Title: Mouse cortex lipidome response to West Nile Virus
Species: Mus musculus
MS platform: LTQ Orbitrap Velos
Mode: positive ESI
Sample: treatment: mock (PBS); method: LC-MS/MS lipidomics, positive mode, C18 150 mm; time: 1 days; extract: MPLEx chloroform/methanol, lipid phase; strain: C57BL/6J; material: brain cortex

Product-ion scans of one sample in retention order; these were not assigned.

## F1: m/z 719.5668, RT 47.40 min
184.077, 100 | 719.559, 90 | 595.512, 67 | 596.524, 22 | 702.755, 21 | 525.478, 11 | 635.187, 10 | 185.059, 9 | 519.364, 9 | 478.496, 8 | 701.854, 5 | 706.374, 5 | 314.209, 5 | 466.459, 4 | 547.211, 4 | 463.236, 4 | 550.386, 4 | 703.587, 3 | 138.840, 3 | 413.285, 3

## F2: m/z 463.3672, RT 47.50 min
445.463, 100 | 291.170, 68 | 305.206, 67 | 290.142, 64 | 351.203, 63 | 141.069, 52 | 156.164, 51 | 446.396, 47 | 304.134, 46 | 155.112, 34 | 289.175, 28 | 391.447, 25 | 303.137, 22 | 295.151, 20 | 309.219, 20 | 333.141, 17 | 323.298, 14 | 403.301, 14 | 308.257, 11 | 277.241, 10 | 151.128, 10 | 347.308, 9 | 100.043, 9 | 427.431, 9 | 418.342, 8 | 405.235, 8 | 322.276, 6 | 182.890, 6 | 135.036, 6 | 233.212, 6 | 397.379, 6 | 307.279, 6 | 393.145, 6 | 404.377, 6 | 365.285, 6 | 321.254, 6

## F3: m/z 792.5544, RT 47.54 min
184.055, 100 | 509.304, 28 | 385.276, 27 | 574.384, 21 | 733.463, 18 | 764.548, 17 | 651.616, 16 | 381.356, 15 | 463.968, 10 | 524.207, 10 | 789.438, 10 | 691.600, 10 | 457.954, 9 | 568.443, 8 | 528.813, 7 | 769.329, 6 | 424.316, 4 | 774.656, 4

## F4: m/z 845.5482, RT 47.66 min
207.998, 100 | 660.501, 30 | 120.966, 20 | 184.072, 10 | 638.523, 10 | 209.004, 8 | 543.852, 6 | 110.020, 6 | 721.470, 6 | 256.262, 5 | 445.135, 5 | 100.902, 5 | 147.948, 5 | 119.854, 5 | 134.017, 5

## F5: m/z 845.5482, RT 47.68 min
660.580, 100 | 461.369, 40 | 827.611, 37 | 758.433, 28 | 704.648, 25 | 786.575, 25 | 549.231, 23 | 638.584, 19 | 747.688, 17 | 802.487, 16 | 505.266, 15 | 208.099, 11 | 785.801, 10 | 722.551, 10 | 662.368, 8 | 443.236, 7 | 701.613, 7 | 659.488, 7 | 487.437, 7 | 585.565, 7 | 813.599, 7 | 705.583, 6 | 711.072, 6 | 266.979, 6 | 547.252, 6 | 284.092, 6 | 564.279, 5 | 789.603, 5 | 828.601, 5 | 249.078, 5 | 576.348, 5 | 501.108, 5 | 527.295, 5 | 559.509, 4 | 723.351, 4 | 589.350, 4

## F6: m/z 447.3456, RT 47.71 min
430.351, 100 | 289.114, 98 | 141.070, 54 | 364.335, 48 | 307.183, 23 | 208.082, 19 | 85.110, 17 | 149.004, 16 | 431.456, 14 | 170.138, 12 | 365.419, 8 | 306.326, 7 | 363.293, 4 | 240.223, 2

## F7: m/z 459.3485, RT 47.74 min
442.336, 100 | 376.245, 56 | 206.007, 24 | 443.300, 19 | 170.104, 10 | 377.255, 7 | 320.332, 5 | 254.281, 4 | 206.954, 2 | 441.372, 2

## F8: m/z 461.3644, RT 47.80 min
149.023, 100 | 378.273, 26 | 444.320, 25 | 208.070, 14 | 443.326, 6 | 377.279, 5 | 170.096, 4 | 320.330, 4 | 207.076, 2 | 206.073, 2 | 167.034, 2

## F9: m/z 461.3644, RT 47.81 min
444.277, 100 | 289.109, 86 | 303.062, 80 | 378.216, 65 | 141.072, 50 | 155.115, 47 | 461.358, 40 | 307.089, 22 | 445.322, 21 | 321.146, 20 | 208.033, 20 | 99.040, 19 | 443.286, 12 | 148.983, 8 | 379.278, 8 | 170.016, 8 | 288.358, 8 | 205.870, 6 | 377.314, 6 | 113.079, 4 | 254.180, 3 | 320.192, 3 | 207.210, 3 | 304.134, 2

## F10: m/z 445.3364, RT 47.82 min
445.334, 100 | 362.261, 64 | 428.308, 62 | 206.073, 36 | 170.096, 11 | 306.316, 8 | 240.268, 4 | 207.081, 2 | 393.338, 1

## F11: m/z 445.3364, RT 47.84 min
428.305, 100 | 362.210, 56 | 205.985, 22 | 170.075, 10 | 429.177, 8 | 240.267, 4 | 306.267, 3 | 427.347, 3 | 242.236, 3

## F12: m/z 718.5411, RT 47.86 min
184.008, 100 | 699.647, 18 | 435.166, 13 | 328.074, 9 | 701.407, 9 | 371.303, 8 | 709.966, 8 | 700.347, 8 | 596.918, 7 | 675.555, 6 | 533.372, 6 | 594.931, 5 | 620.495, 5 | 631.518, 5 | 639.233, 5 | 677.255, 3 | 275.837, 3

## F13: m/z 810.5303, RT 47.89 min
625.516, 100 | 712.532, 29 | 184.048, 21 | 792.489, 18 | 751.516, 17 | 723.583, 13 | 669.513, 11 | 339.272, 10 | 603.682, 9 | 508.372, 8 | 374.380, 7 | 793.471, 6 | 752.562, 6 | 687.509, 6 | 295.333, 5 | 767.432, 4 | 509.346, 4 | 756.214, 4 | 705.107, 4 | 542.355, 4 | 753.467, 4 | 524.523, 3 | 447.408, 3 | 546.185, 3 | 209.000, 3 | 208.013, 3 | 221.170, 3 | 626.954, 3 | 644.245, 3 | 623.675, 3 | 656.478, 3 | 554.447, 3 | 491.437, 3 | 722.264, 3 | 591.680, 2 | 574.386, 2

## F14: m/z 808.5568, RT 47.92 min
184.073, 100 | 207.997, 25 | 623.496, 8 | 601.517, 7 | 185.077, 7 | 120.966, 5 | 294.314, 4 | 246.823, 3 | 667.754, 3 | 276.812, 3 | 548.274, 3 | 205.885, 3 | 232.790, 3 | 556.190, 3 | 428.936, 3 | 588.069, 3 | 522.177, 2 | 312.294, 2 | 97.030, 2

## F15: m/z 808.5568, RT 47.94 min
623.644, 100 | 667.505, 55 | 808.558, 53 | 184.027, 35 | 790.444, 23 | 710.611, 19 | 482.407, 18 | 721.497, 16 | 601.577, 14 | 207.967, 11 | 392.248, 11 | 772.629, 7 | 765.565, 5 | 417.369, 4 | 590.391, 4 | 668.235, 3 | 799.128, 3 | 445.817, 3 | 370.105, 3 | 521.257, 3 | 308.215, 3 | 421.266, 3 | 665.528, 2 | 727.979, 2 | 399.223, 2 | 711.574, 2 | 435.431, 2 | 791.802, 2 | 624.441, 2 | 371.116, 2

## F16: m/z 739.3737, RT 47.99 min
603.548, 100 | 401.374, 83 | 265.248, 47 | 191.160, 45 | 722.826, 43 | 681.502, 42 | 613.941, 40 | 475.283, 32 | 177.165, 31 | 604.704, 30 | 704.525, 30 | 683.469, 29 | 349.335, 19 | 721.464, 18 | 559.656, 18 | 627.497, 17 | 652.638, 16 | 275.328, 16 | 154.996, 16 | 339.352, 16 | 680.505, 15 | 534.369, 15 | 566.390, 15 | 402.044, 14 | 640.893, 14 | 407.380, 14 | 436.446, 14 | 656.308, 13 | 598.450, 12 | 195.074, 11 | 720.486, 11 | 677.698, 11 | 666.825, 10 | 311.333, 10 | 490.436, 10 | 395.443, 9

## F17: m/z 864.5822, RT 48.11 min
607.535, 100 | 258.026, 90 | 784.561, 79 | 763.622, 37 | 806.589, 36 | 184.050, 27 | 846.656, 24 | 723.616, 17 | 324.365, 17 | 801.949, 17 | 679.599, 16 | 779.618, 13 | 240.079, 13 | 805.645, 11 | 385.240, 10 | 681.381, 10 | 566.276, 10 | 832.439, 9 | 281.354, 7 | 809.396, 7 | 503.019, 7 | 651.571, 7 | 751.854, 7 | 772.452, 6 | 777.943, 6 | 783.580, 6 | 624.321, 6 | 649.462, 6 | 496.165, 5 | 748.659, 5 | 632.595, 5 | 741.826, 5 | 788.458, 4 | 787.691, 4 | 382.360, 4 | 550.374, 4

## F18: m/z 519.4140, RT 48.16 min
501.460, 100 | 253.250, 53 | 474.562, 38 | 483.448, 16 | 442.301, 16 | 447.520, 15 | 487.525, 15 | 475.443, 14 | 319.320, 13 | 455.558, 12 | 415.379, 10 | 503.952, 9 | 197.120, 9 | 266.973, 9 | 285.190, 9 | 431.473, 8 | 295.086, 8 | 210.219, 8 | 461.281, 8 | 460.040, 7 | 180.183, 6 | 298.292, 6 | 296.372, 5 | 405.213, 5 | 419.303, 5 | 502.241, 4 | 340.270, 4 | 233.856, 4 | 239.124, 4 | 403.291, 3 | 407.277, 3 | 424.216, 3 | 358.198, 3 | 488.439, 2 | 357.318, 2

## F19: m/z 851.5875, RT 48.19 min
184.073, 100 | 102.055, 77 | 732.573, 24 | 185.077, 12 | 772.569, 10 | 279.268, 6 | 121.101, 4 | 93.070, 4 | 104.107, 4 | 125.000, 3 | 95.085, 3 | 424.823, 3 | 819.488, 2 | 286.982, 2 | 135.117, 2 | 104.993, 2 | 91.054, 2 | 97.065, 2

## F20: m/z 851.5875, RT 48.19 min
607.495, 100 | 324.238, 31 | 566.261, 24 | 806.563, 23 | 732.541, 19 | 385.289, 17 | 833.553, 14 | 696.494, 8 | 496.225, 6 | 666.611, 6 | 772.747, 5 | 183.969, 5 | 465.293, 4 | 788.543, 3

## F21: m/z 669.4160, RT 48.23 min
633.417, 100 | 611.316, 95 | 499.220, 53 | 626.390, 45 | 652.710, 37 | 459.523, 33 | 571.876, 28 | 383.254, 24 | 624.228, 22 | 417.201, 20 | 353.066, 12 | 513.370, 12 | 651.644, 11 | 312.175, 8

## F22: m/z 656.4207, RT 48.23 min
499.239, 100 | 555.302, 71 | 611.364, 16 | 443.176, 5

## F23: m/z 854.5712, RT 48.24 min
854.581, 100 | 767.503, 25 | 183.992, 19 | 795.502, 13 | 836.608, 8 | 669.686, 5 | 671.614, 3 | 794.511, 3 | 756.893, 2 | 749.670, 2 | 735.678, 2 | 837.521, 2 | 623.328, 2 | 621.921, 2 | 714.566, 2 | 732.821, 1 | 774.625, 1 | 633.558, 1 | 670.599, 1 | 778.487, 1 | 808.384, 1 | 554.213, 1 | 713.589, 1 | 769.442, 1 | 700.642, 1 | 734.714, 1 | 626.383, 1 | 818.710, 1 | 653.641, 1 | 409.304, 1 | 783.384, 1 | 698.401, 1 | 575.533, 1 | 570.310, 1 | 444.450, 1 | 503.214, 1

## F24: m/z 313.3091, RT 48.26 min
313.308, 100 | 103.075, 81 | 97.101, 36 | 95.085, 35 | 117.091, 31 | 135.117, 28 | 109.101, 25 | 121.101, 23 | 149.132, 21 | 125.096, 19 | 201.184, 18 | 139.111, 18 | 187.169, 17 | 131.106, 16 | 107.086, 16 | 153.127, 15 | 101.060, 15 | 229.216, 15 | 215.201, 14 | 123.116, 13 | 145.122, 13 | 111.117, 13 | 163.148, 11 | 97.065, 11 | 159.138, 11 | 93.070, 10 | 111.080, 10 | 167.143, 10 | 243.231, 10 | 173.153, 9 | 115.075, 9 | 257.247, 8 | 177.163, 7 | 191.178, 7 | 91.054, 5 | 129.091, 4

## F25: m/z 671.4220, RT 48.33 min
385.251, 100 | 612.456, 42 | 269.142, 7 | 613.448, 6 | 573.577, 6 | 653.586, 6 | 652.775, 6 | 611.464, 4 | 161.133, 4 | 654.552, 4 | 608.663, 4 | 659.875, 3 | 626.647, 3 | 185.147, 3 | 203.125, 3 | 157.141, 3 | 187.143, 3 | 607.625, 2 | 215.206, 2

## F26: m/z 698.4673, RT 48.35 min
499.238, 100 | 555.301, 52 | 469.278, 32 | 611.358, 12 | 417.235, 9 | 225.044, 8 | 500.047, 5 | 417.897, 5 | 560.511, 5 | 216.211, 5 | 203.988, 5 | 561.888, 5 | 277.931, 5 | 238.273, 4 | 153.842, 4 | 470.279, 4 | 300.849, 4 | 281.779, 4 | 133.964, 4 | 269.713, 3

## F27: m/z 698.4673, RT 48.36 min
611.386, 100 | 417.260, 16 | 600.612, 8 | 470.295, 7 | 680.518, 6 | 612.183, 5 | 469.425, 4 | 653.404, 3 | 681.563, 3 | 635.536, 3 | 642.368, 2 | 221.129, 2 | 663.646, 2 | 369.190, 2 | 617.513, 2

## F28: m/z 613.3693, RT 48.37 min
501.245, 100 | 500.243, 47 | 557.308, 26 | 445.183, 10 | 444.180, 8 | 499.238, 5 | 556.306, 5 | 613.369, 2

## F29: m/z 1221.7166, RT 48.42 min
611.399, 100 | 555.408, 39 | 499.350, 33 | 479.361, 5 | 1115.745, 4 | 1203.850, 4 | 443.304, 4 | 1174.082, 3 | 723.980, 3 | 342.227, 2 | 912.733, 2 | 275.002, 2

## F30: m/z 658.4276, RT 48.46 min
501.245, 100 | 557.308, 85 | 500.243, 62 | 556.306, 30 | 613.370, 23 | 499.240, 9 | 445.182, 4 | 444.179, 4 | 612.365, 3 | 555.306, 2

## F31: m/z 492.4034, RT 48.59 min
284.294, 100 | 127.012, 72 | 181.059, 62 | 209.054, 51 | 149.023, 46 | 222.085, 33 | 282.279, 20 | 474.330, 16 | 125.015, 8 | 322.005, 5 | 133.898, 5 | 137.903, 5 | 201.144, 4

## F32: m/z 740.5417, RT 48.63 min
600.525, 100 | 678.350, 91 | 724.349, 87 | 561.644, 58 | 679.413, 53 | 706.400, 51 | 723.518, 44 | 184.129, 40 | 579.569, 28 | 599.768, 27 | 682.751, 24 | 644.446, 22 | 601.237, 21 | 725.455, 19 | 598.681, 19 | 552.637, 18 | 673.347, 17 | 643.536, 17 | 674.431, 16 | 684.086, 15 | 696.635, 14 | 377.330, 12 | 551.824, 11 | 560.677, 10 | 648.607, 9 | 441.215, 9 | 217.104, 9 | 524.549, 8 | 272.305, 8 | 614.884, 8 | 570.697, 8 | 578.540, 8 | 521.345, 8 | 511.706, 7 | 733.026, 7 | 641.468, 7

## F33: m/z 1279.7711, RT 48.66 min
1261.954, 100 | 1262.851, 58 | 963.924, 32 | 1098.755, 28 | 899.728, 26 | 688.716, 25 | 887.694, 24 | 925.558, 24 | 511.256, 23 | 884.840, 23 | 1149.000, 23 | 896.711, 23 | 628.675, 22 | 1182.023, 21 | 1114.627, 20 | 1013.639, 19 | 529.508, 16 | 972.111, 15 | 911.456, 14 | 1070.445, 14 | 1095.240, 14 | 1178.295, 14 | 1219.653, 14 | 675.246, 11 | 1023.536, 11 | 645.576, 11 | 952.767, 11 | 976.676, 8 | 1096.157, 7 | 1221.690, 6 | 1243.597, 4

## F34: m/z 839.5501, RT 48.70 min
654.549, 100 | 652.577, 37 | 653.705, 33 | 741.528, 24 | 698.584, 7 | 783.646, 5 | 821.819, 3 | 739.732, 2 | 656.687, 2

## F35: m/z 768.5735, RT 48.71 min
183.942, 100 | 627.602, 78 | 750.750, 44 | 551.511, 39 | 257.284, 30 | 713.564, 29 | 606.583, 25 | 628.524, 20 | 640.553, 15 | 561.582, 15 | 717.945, 10 | 751.594, 10 | 625.600, 9 | 671.637, 6 | 566.210, 5 | 246.030, 3

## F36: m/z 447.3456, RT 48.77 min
289.108, 100 | 141.094, 57 | 307.136, 26 | 99.066, 9 | 149.059, 7 | 429.366, 5

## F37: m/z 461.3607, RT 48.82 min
303.133, 100 | 289.090, 88 | 155.191, 56 | 141.092, 36 | 307.243, 20 | 149.026, 11 | 443.395, 8 | 113.080, 7 | 321.192, 7 | 378.362, 5 | 360.198, 4 | 364.451, 3 | 290.054, 3 | 153.026, 3 | 401.453, 2 | 445.522, 2 | 373.225, 2

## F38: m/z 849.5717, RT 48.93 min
667.650, 100 | 654.631, 94 | 651.581, 86 | 184.049, 60 | 578.552, 56 | 790.682, 46 | 831.701, 41 | 652.687, 30 | 653.734, 27 | 789.474, 24 | 664.556, 24 | 577.633, 20 | 804.561, 20 | 649.598, 18 | 650.517, 17 | 666.853, 15 | 751.819, 13 | 832.531, 12 | 479.300, 10 | 663.741, 9 | 274.241, 9 | 762.588, 8 | 512.395, 8 | 770.645, 7 | 678.658, 7 | 496.660, 7 | 756.456, 7 | 508.709, 7 | 807.631, 7 | 734.625, 6 | 710.335, 6 | 324.368, 6 | 579.315, 6 | 791.406, 6 | 367.234, 5 | 586.014, 5

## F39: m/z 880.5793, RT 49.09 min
183.986, 100 | 793.608, 54 | 623.554, 7 | 794.480, 7 | 570.432, 7 | 695.558, 3 | 464.275, 3 | 798.905, 3 | 550.478, 3 | 624.567, 2 | 861.780, 2 | 821.676, 2

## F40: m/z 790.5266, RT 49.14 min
649.577, 100 | 692.623, 66 | 524.241, 28 | 653.682, 20 | 450.237, 16 | 648.571, 10 | 506.388, 10 | 341.352, 10 | 652.928, 10 | 610.656, 9 | 183.998, 9 | 651.534, 9 | 772.622, 7 | 628.730, 6 | 352.284, 5 | 710.628, 5 | 342.359, 4 | 312.321, 4 | 368.399, 4 | 370.407, 4 | 650.648, 4 | 291.217, 4 | 522.496, 4 | 264.316, 3 | 773.639, 3 | 392.399, 3 | 449.133, 3 | 367.383, 2 | 468.270, 2 | 369.365, 2 | 636.680, 2 | 654.776, 2
